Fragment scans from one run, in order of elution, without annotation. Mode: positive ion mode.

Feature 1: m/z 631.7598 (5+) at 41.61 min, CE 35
Mz: [508.2817,585.9005,604.8093,607.2855,650.2429,653.8818,658.3386,730.5113,732.1807,746.4742,755.6450,789.7518,803.2750,805.9899,812.1171,844.4384,908.6533,1920.9467,1957.5563,1976.1710,1977.0441,1981.2952]
intensity: [20,41,9,45,14,13,100,10,31,8,8,16,7,9,42,28,12,9,13,12,11,11]

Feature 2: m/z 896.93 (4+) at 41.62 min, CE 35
Mz: [790.6808,818.0037,851.6738,852.8639,880.5963,984.0211,1005.0482,1132.4316,1151.3817,1226.6865,1808.4680,1853.4132,1917.0548,1932.9857,1948.9838,1963.3983,1964.3489,1970.1469,1975.2789,1976.0521,1989.0725,1990.2640]
intensity: [9,14,14,10,17,9,11,11,10,9,9,19,9,28,10,10,100,12,16,21,33,31]

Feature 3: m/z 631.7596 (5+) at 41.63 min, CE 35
Mz: [508.2222,582.4142,586.0478,587.3853,607.2630,608.3926,621.2452,650.3437,654.0594,658.5728,732.3191,746.7148,756.2956,789.8809,802.1870,812.2212,844.6130,908.3655,1937.9933,1945.6969,1957.6750,1999.0505]
intensity: [18,11,68,9,42,11,7,11,7,100,48,11,7,9,9,33,36,8,16,10,7,12]

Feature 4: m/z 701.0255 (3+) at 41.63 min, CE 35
Mz: [535.0757,584.5580,625.1981,641.2202,662.1047,684.1393,689.7960,758.1570,817.6876,831.6638,880.0283,880.8064,937.4568,992.5141,993.2745,999.4219,1000.2009,1016.4653,1033.3616,1949.8778,1984.4016,1987.9991]
intensity: [85,18,14,15,11,11,10,7,7,7,62,100,52,11,8,16,14,10,6,8,11,6]

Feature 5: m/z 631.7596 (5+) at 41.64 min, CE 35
Mz: [508.0638,585.9153,607.3286,621.0338,650.3253,653.8657,658.2977,732.2225,746.5823,755.7576,812.0034,839.8604,844.3575,908.6381,1895.1107,1908.1796,1909.6835,1927.9661,1960.0831,1964.6908,1981.8455,1983.9242]
intensity: [28,93,52,21,32,21,100,59,21,22,42,16,39,12,19,22,58,24,14,72,18,18]

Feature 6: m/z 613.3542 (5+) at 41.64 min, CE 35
Mz: [584.4249,590.4954,593.9946,594.7029,700.9815,702.7352,705.3515,708.7894,710.5003,713.4703,717.3011,718.0089,719.2906,729.6924,730.3483,737.8148,740.4887,742.2125,1978.6434,1980.7981,1996.9366,1998.7736]
intensity: [9,6,77,7,4,5,18,4,9,10,7,38,4,5,16,10,9,100,7,9,5,8]

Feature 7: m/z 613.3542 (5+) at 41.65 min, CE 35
Mz: [584.3353,593.8875,688.0543,697.5590,701.7736,705.3095,706.8297,713.2119,717.8667,725.6719,730.2119,737.4088,740.4095,742.0330,1922.1052,1944.5173,1953.7692,1957.4996,1961.9171,1977.2491,1979.4088,1996.4591]
intensity: [9,82,6,4,10,14,5,6,46,6,14,8,5,100,12,8,8,11,8,16,5,5]

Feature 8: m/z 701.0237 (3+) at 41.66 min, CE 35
Mz: [535.0421,536.0190,584.5496,587.4232,625.2823,641.0766,662.1753,683.9071,689.6850,714.8472,758.4291,880.1136,880.7603,937.0681,937.7534,992.7388,999.3550,1000.1459,1016.4780,1033.6976,1941.5082,1966.9930]
intensity: [100,7,27,13,5,17,6,6,11,6,8,64,88,23,44,16,12,12,7,6,5,7]

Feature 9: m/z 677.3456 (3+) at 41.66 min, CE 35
Mz: [499.4324,500.1022,549.0699,601.6318,605.6481,640.0417,660.1537,666.1807,722.7881,844.7723,845.6164,901.8455,902.6501,963.9849,964.6799,999.4739,1929.4758,1960.6161,1972.2548,1986.6140,1994.6349,1999.4470]
intensity: [49,15,18,5,15,5,7,25,9,100,20,43,7,11,5,6,5,5,12,9,6,9]

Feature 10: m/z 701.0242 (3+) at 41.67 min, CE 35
Mz: [535.0274,584.5534,587.3088,625.2239,641.0085,662.0009,683.6345,689.3152,689.9555,714.4969,758.0023,758.6689,880.3399,937.2232,992.0960,992.7650,993.6177,999.4106,1000.1739,1016.5297,1033.5546,1945.7775]
intensity: [75,12,5,11,10,9,5,4,8,4,4,4,100,41,5,16,5,17,5,7,7,15]

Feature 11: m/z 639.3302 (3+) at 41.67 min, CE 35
Mz: [229.1107,499.5275,549.0848,563.5193,605.6115,628.1432,679.1578,722.7202,796.2065,803.4335,844.7587,902.3521,903.4072,919.3594]
intensity: [3,26,13,17,12,4,11,8,9,3,100,5,2,3]

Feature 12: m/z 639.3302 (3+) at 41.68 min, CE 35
Mz: [229.0101,499.6620,549.0237,563.5944,564.3300,601.6985,605.5815,628.3342,679.0052,679.6291,722.7021,796.0347,796.6888,803.3380,844.8429,845.6353,902.4542,919.5452,1899.3544,1909.8749,1914.5426]
intensity: [2,27,10,19,2,3,13,5,4,4,10,4,5,4,100,15,4,3,2,2,3]

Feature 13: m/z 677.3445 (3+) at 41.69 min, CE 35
Mz: [229.0992,325.9771,343.1943,499.5505,549.2330,601.5417,605.6282,660.2344,666.3578,796.2715,844.8131,845.6423,893.4776,901.4983,902.2332,964.2380,999.2911,1016.3369,1033.4927,1956.7537,1974.1711,1999.8000]
intensity: [4,3,3,65,13,6,10,10,24,5,100,16,4,23,28,14,5,7,4,4,4,24]

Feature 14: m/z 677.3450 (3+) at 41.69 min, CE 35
Mz: [499.4641,549.0291,601.5555,605.4404,659.6857,660.7101,666.1351,722.4722,844.7870,901.7957,964.3492,999.3413,1016.3757,1033.5210,1936.4807,1942.1033,1948.3093,1955.7018,1961.2723,1982.1654,1993.4729,1998.7291]
intensity: [56,15,7,7,4,4,16,3,100,40,16,6,7,6,3,5,50,4,4,5,5,5]

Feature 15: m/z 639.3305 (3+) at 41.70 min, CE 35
Mz: [212.1270,229.0637,499.5533,549.1063,563.6385,601.8148,605.7026,627.8110,628.4985,679.1896,690.2214,722.7247,723.6822,796.0895,796.8118,803.2659,844.5604,845.2248,902.5205,906.8571,1870.3147,1881.4323]
intensity: [3,6,31,20,36,5,20,9,5,18,3,18,3,10,10,6,92,100,5,3,3,5]

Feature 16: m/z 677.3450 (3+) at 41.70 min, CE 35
Mz: [499.5028,549.1247,563.6037,601.7270,605.6287,660.2532,666.3228,722.6450,844.8045,845.8508,901.8064,902.7087,963.9799,964.6292,965.2370,1016.5425,1033.5060,1906.4513,1973.0374,1983.0204,1989.0999,1991.8392]
intensity: [70,13,5,6,10,6,26,8,100,20,43,8,7,6,5,5,4,8,6,6,12,5]

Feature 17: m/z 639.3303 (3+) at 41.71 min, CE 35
Mz: [229.0538,499.5149,548.9279,557.6705,563.5577,601.7472,605.5574,628.5862,679.2590,722.6025,723.7057,796.3074,803.1335,835.7009,844.7511,902.4993,919.2874,1864.9789]
intensity: [3,21,10,2,21,3,12,3,9,9,2,12,2,3,100,4,2,2]

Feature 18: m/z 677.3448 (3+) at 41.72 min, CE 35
Mz: [228.9711,499.5004,549.1086,563.6888,601.8243,605.4362,660.2170,666.2399,722.6802,844.5535,845.2960,893.2932,901.8616,902.6208,964.1868,999.3903,1016.4545,1033.4684,1903.3156,1943.5609,1946.4816,1981.5985]
intensity: [6,100,26,6,9,8,11,26,7,87,96,7,72,10,24,8,8,7,13,6,9,5]

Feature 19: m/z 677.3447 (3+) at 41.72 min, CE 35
Mz: [229.0862,499.4030,500.0143,548.9960,549.5972,563.4323,601.4612,605.4472,660.2476,666.1636,796.0081,844.7540,900.2086,901.7772,964.2696,999.4982,1016.4680,1033.3994,1903.7797,1963.4176,1965.6145,1990.7540]
intensity: [3,48,10,14,3,5,6,7,7,18,3,100,4,42,12,4,9,4,5,4,4,3]

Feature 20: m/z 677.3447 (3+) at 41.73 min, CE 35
Mz: [326.0950,343.1320,499.5778,500.5929,549.1103,601.8011,605.4681,660.5333,666.3452,722.7082,844.7846,845.7907,901.8199,902.8662,964.2834,965.2166,999.4929,1016.5444,1033.5332,1939.0365,1984.4325,1997.1115]
intensity: [4,3,58,6,10,5,4,10,19,7,100,25,33,11,16,3,4,7,5,27,4,6]

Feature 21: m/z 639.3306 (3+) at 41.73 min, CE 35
Mz: [229.0315,499.5369,543.1248,549.0799,557.7249,563.7597,601.7665,605.4870,606.0995,628.1401,679.1561,722.8890,723.7923,796.3571,803.2202,820.7111,844.8362,845.6716,902.4421,903.4500,919.5090,1910.3551]
intensity: [2,31,2,13,3,25,3,9,6,3,12,9,2,8,4,2,100,15,3,3,2,4]

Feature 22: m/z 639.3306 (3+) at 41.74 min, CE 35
Mz: [470.3660,499.3322,500.0165,549.0438,563.6379,605.6462,628.2441,679.1137,689.1843,722.8884,796.0461,796.6920,803.3587,820.3958,844.7496,902.2722,907.1306,1908.0906]
intensity: [2,19,4,12,9,9,5,9,2,11,4,3,3,2,100,5,2,5]

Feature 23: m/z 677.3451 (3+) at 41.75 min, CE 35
Mz: [229.1259,326.1974,499.4914,549.0251,563.6644,601.5789,605.5210,639.5602,660.2767,666.1064,722.7476,796.1807,844.7299,900.2886,901.8054,964.1552,999.5197,1016.4551,1033.3829,1949.0432,1971.2343,1982.6726]
intensity: [2,3,57,16,4,5,8,3,8,14,9,4,100,2,41,16,4,6,3,2,3,5]

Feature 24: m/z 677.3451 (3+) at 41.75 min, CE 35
Mz: [499.4926,549.1308,601.7965,605.6189,660.4451,666.0239,666.7568,722.7329,796.2526,844.5777,845.3105,901.8307,902.7078,964.0361,964.7979,1016.4754,1033.5260,1833.2585,1948.9940,1966.0828,1980.4855,1992.3396]
intensity: [100,21,8,19,11,23,15,7,6,83,94,65,13,12,10,10,8,26,8,9,17,14]

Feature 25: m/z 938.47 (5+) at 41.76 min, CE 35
Mz: [905.7606,907.7027,909.4621,911.9096,915.5349,920.3368,1005.7497,1037.2856,1076.4414,1119.8158,1125.5317,1137.5599,1144.3240,1209.9927,1884.9207,1909.1296,1965.3365,1966.9193,1967.7579,1971.4758,1978.9738,1982.3547]
intensity: [13,15,40,14,52,62,14,29,22,17,24,35,100,19,17,25,46,23,16,73,18,32]

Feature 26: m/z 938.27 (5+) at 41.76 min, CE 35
Mz: [895.7643,903.3188,909.3280,911.2425,912.4107,915.6419,920.3036,1026.0261,1037.5769,1076.3677,1118.6414,1119.4286,1137.6738,1144.1350,1905.0248,1919.9493,1921.6947,1943.1508,1975.4586,1986.2809,1990.0128,1999.1671]
intensity: [13,10,20,8,8,18,16,13,8,13,13,13,11,69,15,11,11,9,16,52,100,26]

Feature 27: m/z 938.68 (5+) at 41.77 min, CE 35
Mz: [871.6243,909.3323,913.5161,915.6022,916.7233,918.2791,920.4526,975.6979,1025.8998,1076.5527,1119.5963,1120.9829,1125.5857,1144.2804,1144.9912,1147.7317,1363.6422,1883.3274,1977.7697,1979.8976,1983.0411,1985.0496]
intensity: [15,100,9,36,40,8,94,9,18,68,14,15,49,58,8,9,11,12,9,14,13,54]

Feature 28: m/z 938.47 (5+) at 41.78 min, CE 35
Mz: [897.0051,909.3766,915.8633,916.8076,920.3766,1026.1836,1076.4850,1125.4999,1144.0076,1144.7175,1857.9672,1859.3093,1897.8837,1917.8502,1922.6116,1961.4407,1969.9259,1980.5862,1982.5021,1991.4338,1997.9618,1999.3153]
intensity: [12,43,18,12,100,21,55,41,18,17,26,14,22,18,23,22,24,42,77,30,13,15]

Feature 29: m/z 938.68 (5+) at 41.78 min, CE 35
Mz: [769.9056,871.5852,909.4100,915.6312,916.8796,920.4180,981.8540,1001.0693,1026.3425,1076.5466,1119.9353,1121.0972,1125.5999,1144.4355,1892.6217,1917.8485,1941.0441,1944.2831,1951.7391,1967.3383,1974.9462,1997.6476]
intensity: [10,22,100,24,30,93,9,12,13,41,11,21,69,45,11,10,10,22,13,8,20,47]

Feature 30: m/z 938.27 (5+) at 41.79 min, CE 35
Mz: [898.5883,915.5723,920.4083,1000.5180,1037.6570,1119.5093,1125.4313,1137.6090,1144.0144,1171.4895,1203.4285,1209.4751,1896.4911,1916.8815,1927.7750,1936.5110,1978.5494,1981.8073,1984.0032,1986.5387,1988.5807,1991.4207]
intensity: [18,32,26,17,30,31,20,17,100,21,29,31,33,29,68,23,19,19,17,17,63,18]

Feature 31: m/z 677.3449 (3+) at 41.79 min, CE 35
Mz: [229.1712,499.5784,549.1284,563.6937,601.7109,605.3842,606.2165,660.4664,666.3792,722.8014,844.8682,845.7495,893.3083,901.8701,902.7880,963.9695,964.8538,999.4322,1016.4533,1033.4546,1966.0062,1974.7406]
intensity: [5,69,14,5,8,7,8,10,21,5,100,29,6,42,13,5,11,6,6,5,6,8]

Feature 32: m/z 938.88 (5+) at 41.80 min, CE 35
Mz: [871.8668,897.2520,909.5137,915.5413,917.0326,920.5105,975.7964,982.0089,1001.1819,1026.3544,1076.6711,1119.4106,1121.2035,1125.6471,1143.8982,1144.5538,1147.8120,1578.7089,1933.4905,1952.9441,1974.3109,1989.6859]
intensity: [22,6,100,17,37,83,6,6,12,23,66,5,23,68,6,24,7,6,8,6,22,11]

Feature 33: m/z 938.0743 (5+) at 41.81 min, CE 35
Mz: [883.8602,888.0748,899.3643,909.0768,912.0479,915.3900,920.4120,924.1093,1037.1852,1056.7954,1076.5222,1119.6021,1120.4778,1125.7429,1137.9064,1144.1990,1147.5015,1952.5979,1956.9401,1963.2084,1965.7262,1999.7507]
intensity: [12,12,15,26,15,29,91,15,12,12,20,15,15,23,20,100,12,13,76,52,13,28]

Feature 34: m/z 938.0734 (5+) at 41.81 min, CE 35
Mz: [871.7219,897.1705,900.6207,909.4080,915.0095,915.8406,916.9161,918.3768,920.4597,1026.1943,1076.5015,1119.6951,1121.0168,1125.6189,1144.0022,1144.6840,1363.9871,1853.1868,1961.8450,1985.1720,1993.6233,1998.4769]
intensity: [13,9,8,100,13,9,39,8,68,18,59,9,17,71,16,18,7,9,23,7,17,15]

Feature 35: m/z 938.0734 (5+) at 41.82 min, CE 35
Mz: [639.4245,915.5860,1000.5511,1039.7446,1080.7461,1119.7780,1143.6943,1170.9011,1209.3916,1893.2950,1904.1921,1946.3622,1947.4396,1951.8829,1962.9335,1969.3700,1974.4542,1975.9779,1981.1125,1985.6107,1989.0458,1992.5819]
intensity: [17,28,22,18,19,17,23,17,27,22,100,22,66,29,20,18,20,26,98,34,31,22]

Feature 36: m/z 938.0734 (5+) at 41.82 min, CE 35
Mz: [871.9198,881.5126,897.0400,906.8119,909.4537,915.8298,916.9349,920.5098,942.9511,981.5801,1001.2841,1026.2341,1076.6597,1121.2515,1125.6693,1143.9819,1144.6818,1903.4423,1938.0745,1945.9625,1992.9012,1997.9552]
intensity: [18,8,7,7,100,17,34,77,7,8,8,24,58,8,51,14,20,6,43,10,20,7]

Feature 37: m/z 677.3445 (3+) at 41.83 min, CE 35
Mz: [499.5516,500.4993,549.2021,601.7700,605.7549,660.4705,666.5154,796.5505,844.8897,845.8256,901.5444,902.3570,964.4559,1016.3871,1959.5134,1964.2343,1976.8239,1987.2411,1990.3879,1993.3949,1997.1820,1998.1451]
intensity: [58,8,13,6,9,7,15,6,89,28,12,30,12,7,35,7,5,14,6,6,100,10]

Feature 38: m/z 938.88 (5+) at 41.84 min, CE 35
Mz: [897.2560,909.4771,915.8190,916.9013,920.5461,981.2984,1001.3212,1026.1870,1076.6881,1119.3971,1121.1917,1125.7031,1144.3577,1855.0026,1896.2454,1942.6907,1952.0538,1963.8954,1973.8812,1991.0978,1994.2556,1998.7224]
intensity: [10,100,12,37,88,8,17,21,45,8,16,57,28,13,10,29,15,11,10,73,18,46]

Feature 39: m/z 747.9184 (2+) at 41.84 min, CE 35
Mz: [515.4618,624.3573,644.5024,654.3931,662.9897,683.3222,699.3639,705.4813,719.3279,730.6288,734.2394,737.4018,758.5562,813.5306,859.9505,871.6243,894.3149,970.5609,1099.7369,1190.5676,1303.4215,1320.4000]
intensity: [7,6,4,4,100,2,3,4,4,6,4,6,3,6,5,6,3,5,4,3,6,3]

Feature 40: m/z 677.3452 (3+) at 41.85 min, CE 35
Mz: [499.4435,500.0820,549.1400,601.8530,605.6349,660.4261,666.0515,666.7064,844.9157,845.7959,901.7718,902.8379,964.4354,1016.5852,1935.4357,1941.2750,1963.3762,1971.0144,1975.6843,1988.3583,1995.5739,1998.7579]
intensity: [49,26,15,7,12,9,11,17,100,37,41,19,20,7,7,14,10,13,11,14,9,24]

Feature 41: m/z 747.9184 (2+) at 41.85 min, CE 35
Mz: [288.3601,515.4663,624.3350,625.6133,644.4589,654.3187,655.0942,663.1633,664.0696,719.3653,730.7230,731.4659,737.4244,871.6511,872.5826,970.6345,980.5259,1099.6598,1190.5450,1207.4626,1303.6140,1320.7299]
intensity: [3,3,6,3,3,6,2,100,3,3,6,3,8,11,3,4,3,2,4,3,4,4]

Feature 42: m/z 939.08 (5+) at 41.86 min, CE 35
Mz: [871.8530,897.3013,909.3367,909.9532,915.9890,916.8826,920.6613,1026.3857,1076.9001,1125.8982,1144.6587,1745.1693,1853.2911,1914.6107,1923.0082,1939.0048,1941.6456,1945.9413,1962.6359,1963.6490,1968.6217,1981.2322]
intensity: [17,17,63,82,12,22,100,30,55,45,16,12,22,16,17,44,19,12,40,18,89,27]

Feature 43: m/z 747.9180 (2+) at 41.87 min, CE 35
Mz: [515.4476,624.4415,644.5632,654.3427,663.0571,719.3131,720.4628,730.2360,730.9250,737.3979,758.2033,871.6562,963.5700,970.2861,970.9340,980.3679,1099.7025,1190.1050,1190.8193,1303.6671,1320.6293]
intensity: [6,6,3,10,100,3,3,2,5,6,4,11,3,2,4,3,3,2,3,3,3]

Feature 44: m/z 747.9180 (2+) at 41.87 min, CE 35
Mz: [288.2712,515.5276,624.5131,644.5370,654.8259,663.1696,664.0777,730.4467,731.1495,737.4236,738.5934,871.5287,872.7308,970.7805,980.5455,1099.7106,1190.7274,1207.5630,1303.2610,1320.5906]
intensity: [3,3,6,3,4,100,5,4,4,7,2,8,3,3,3,4,3,2,2,4]

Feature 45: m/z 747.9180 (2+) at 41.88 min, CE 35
Mz: [288.2472,515.4367,516.4496,624.4265,625.4761,644.4283,654.8624,662.9971,663.6173,731.3290,737.4313,738.5329,834.4617,871.6618,872.6658,964.5307,970.6909,971.5814,1100.7170,1191.7550,1304.5861,1321.5677]
intensity: [2,3,3,4,2,3,9,19,100,7,7,4,2,5,4,2,3,4,4,2,3,4]

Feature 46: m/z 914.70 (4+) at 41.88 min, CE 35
Mz: [866.9647,881.4852,899.6960,901.4481,1112.8541,1124.1072,1125.0991,1156.0669,1175.1459,1364.1421,1770.1018,1866.4789,1879.6708,1929.4807,1938.6971,1945.7200,1974.6757,1980.2688,1981.0266,1985.2435,1986.1537,1998.3121]
intensity: [35,20,56,21,28,80,26,100,40,20,31,28,22,83,69,70,37,25,40,31,45,31]

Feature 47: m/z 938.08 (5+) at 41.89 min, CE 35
Mz: [915.5160,920.2360,925.9964,1143.8400,1458.8757,1459.8402,1797.7015,1865.3392,1893.6342,1896.5775,1919.0035,1935.5311,1942.8053,1945.7203,1949.8087,1965.2126,1972.9695,1975.4489,1980.3191,1980.9525,1988.9410,1999.4534]
intensity: [13,18,9,15,9,10,13,9,13,10,14,11,16,31,12,28,100,14,24,50,18,16]

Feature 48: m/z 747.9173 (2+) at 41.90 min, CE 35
Mz: [401.4346,515.5070,624.3950,644.5903,654.3067,663.0358,665.4537,719.5016,730.2944,731.0464,737.4372,871.6125,963.2148,970.6395,980.5292,1190.4285,1207.6680,1303.2438,1303.8491,1320.6693,1321.6788]
intensity: [2,7,10,3,4,100,2,3,3,4,5,9,2,6,4,5,3,2,2,6,2]

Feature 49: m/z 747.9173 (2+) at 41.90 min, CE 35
Mz: [515.4108,624.4133,644.4254,654.3526,663.1980,730.8902,737.4031,738.6663,851.5279,871.6109,872.7416,970.6802,980.5587,1099.7878,1190.4976,1207.6295,1303.6292,1320.6012,1321.7040]
intensity: [4,6,3,5,100,6,7,3,2,9,3,4,3,3,3,3,3,3,3]

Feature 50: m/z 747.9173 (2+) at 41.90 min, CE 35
Mz: [515.3874,624.3754,625.3661,654.2960,654.9438,663.3336,664.1087,731.1359,737.4007,738.4255,739.3802,834.3644,851.4800,871.6195,872.5818,970.6545,971.7000,1190.6827,1191.5916,1208.6763,1304.5543,1321.5575]
intensity: [6,5,4,3,4,100,23,7,7,4,3,3,2,8,6,3,4,3,2,4,5,5]

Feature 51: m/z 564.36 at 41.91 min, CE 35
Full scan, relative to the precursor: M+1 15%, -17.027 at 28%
Mz: [503.2863,527.6944,529.4149,547.2599]
intensity: [2,3,3,100]

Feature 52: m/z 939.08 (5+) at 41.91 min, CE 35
Mz: [871.9529,897.1407,900.5450,909.6144,911.5035,915.8885,917.0756,920.6468,981.7504,1001.2966,1026.1809,1026.7974,1076.7994,1113.2917,1121.2839,1125.8738,1144.6178,1363.8009,1577.8335,1870.0930,1977.6163,1990.6985]
intensity: [8,7,7,100,5,6,36,64,7,9,16,6,57,5,13,49,8,7,5,8,8,13]

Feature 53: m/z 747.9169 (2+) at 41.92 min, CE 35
Mz: [515.4390,516.4835,624.3329,625.4750,654.6835,663.3537,664.0464,731.1525,737.3900,738.5461,739.6591,871.6426,872.5675,970.7751,971.6966,981.4473,1190.6060,1191.6899,1207.6223,1208.5903,1304.6588,1321.7111]
intensity: [3,3,6,2,7,100,17,6,9,4,2,5,7,3,3,3,2,3,2,3,3,3]

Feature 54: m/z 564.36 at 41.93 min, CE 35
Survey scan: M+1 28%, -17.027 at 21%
Mz: [503.2960,527.7089,547.3481]
intensity: [2,2,100]

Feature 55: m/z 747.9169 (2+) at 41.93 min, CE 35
Mz: [625.3958,646.5486,655.1683,663.3519,664.0399,665.3318,713.0762,722.6022,731.3732,732.0540,737.4080,738.4564,739.7485,871.7671,872.6467,873.5613,917.7374,971.7155,972.7972,1192.6029,1209.5698,1322.5471]
intensity: [3,4,4,30,100,3,7,4,5,5,5,6,4,4,5,6,14,3,4,3,4,6]

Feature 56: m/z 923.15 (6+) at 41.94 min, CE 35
Mz: [873.3455,895.4885,898.9523,909.8513,961.2319,964.4733,987.1851,988.5632,1020.1694,1045.3544,1122.9346,1123.5789,1151.9498,1853.8969,1901.6448,1903.5050,1935.8363,1937.6438,1971.6813,1984.6560,1990.2502,1999.1622]
intensity: [30,22,100,18,11,39,22,20,11,10,47,81,24,12,14,9,69,19,12,19,10,12]

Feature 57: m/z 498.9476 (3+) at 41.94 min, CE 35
Mz: [288.2974,379.7636,380.3683,405.7026,427.7526,430.7054,436.3488,442.2962,485.7548,489.9420,515.4736,550.3889,604.3913,624.3614,644.4754,654.3084,654.9991,662.9836,682.7437,737.3293,738.4233,758.5303]
intensity: [6,63,4,5,11,5,100,48,8,5,12,18,9,78,7,10,4,65,9,62,8,9]

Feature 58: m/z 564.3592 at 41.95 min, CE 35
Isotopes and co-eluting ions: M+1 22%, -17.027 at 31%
Mz: [503.4445,527.6179,547.2693]
intensity: [2,9,100]

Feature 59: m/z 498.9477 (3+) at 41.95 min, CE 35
Mz: [288.1065,379.8840,426.0970,427.7771,436.3374,442.3060,455.2807,485.7863,487.5150,515.4216,541.5977,550.3443,624.4266,633.2796,644.5475,654.5109,662.9767,664.9073,682.4352,737.4128,738.3443,758.3997]
intensity: [4,46,4,4,100,28,5,5,7,6,5,11,54,7,4,9,49,4,7,42,4,5]

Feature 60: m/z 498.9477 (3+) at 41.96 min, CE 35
Mz: [371.4015,379.8435,405.8067,427.7394,436.4582,442.4024,486.0215,487.5087,515.4006,525.3295,550.5817,604.4091,624.3400,625.3513,644.5656,654.4374,663.1559,682.3941,737.3802,738.3388,758.6294,759.5714]
intensity: [5,63,4,7,100,32,9,5,5,5,11,7,62,11,4,8,42,8,48,10,9,4]

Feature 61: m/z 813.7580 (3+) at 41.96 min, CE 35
Mz: [535.0630,584.6129,744.1739,800.3431,880.4022,881.3511,937.3312,994.3848,995.3740,1051.5544,1052.3292,1371.9915,1882.5072,1926.0046,1930.5775,1942.1139,1957.7894,1963.1125,1965.2618,1969.6527,1992.5931,1996.8582]
intensity: [80,15,10,10,78,16,26,24,11,24,17,9,19,34,12,24,17,100,11,10,10,21]

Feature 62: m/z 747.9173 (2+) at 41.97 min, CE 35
Mz: [515.4340,516.3595,624.1889,625.3243,626.4241,655.2122,663.4368,664.0757,731.6890,732.6948,737.5442,738.4929,871.7824,872.7059,873.7380,917.9349,971.7802,982.4595,1100.6608,1191.4633,1192.6188,1322.5764]
intensity: [3,4,3,4,4,5,38,100,7,3,3,5,4,4,4,10,5,3,4,3,4,3]

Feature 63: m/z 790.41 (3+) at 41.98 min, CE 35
Mz: [499.5380,664.3592,678.9438,714.5848,720.1495,720.7998,722.6855,778.7431,844.7380,845.6669,902.0882,958.8452,959.6351,1015.9002,1016.7183,1354.6376,1371.7043,1954.0833,1955.6526,1958.1628,1985.5471,1991.7283]
intensity: [100,5,7,6,9,14,7,11,75,13,18,38,15,39,15,8,7,22,8,6,11,7]

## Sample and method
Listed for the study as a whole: food metagenome, blank sample
MS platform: LTQ-FT (Thermo Fisher Scientific)
Sample: organism: food metagenome; food: Pork hum
Title: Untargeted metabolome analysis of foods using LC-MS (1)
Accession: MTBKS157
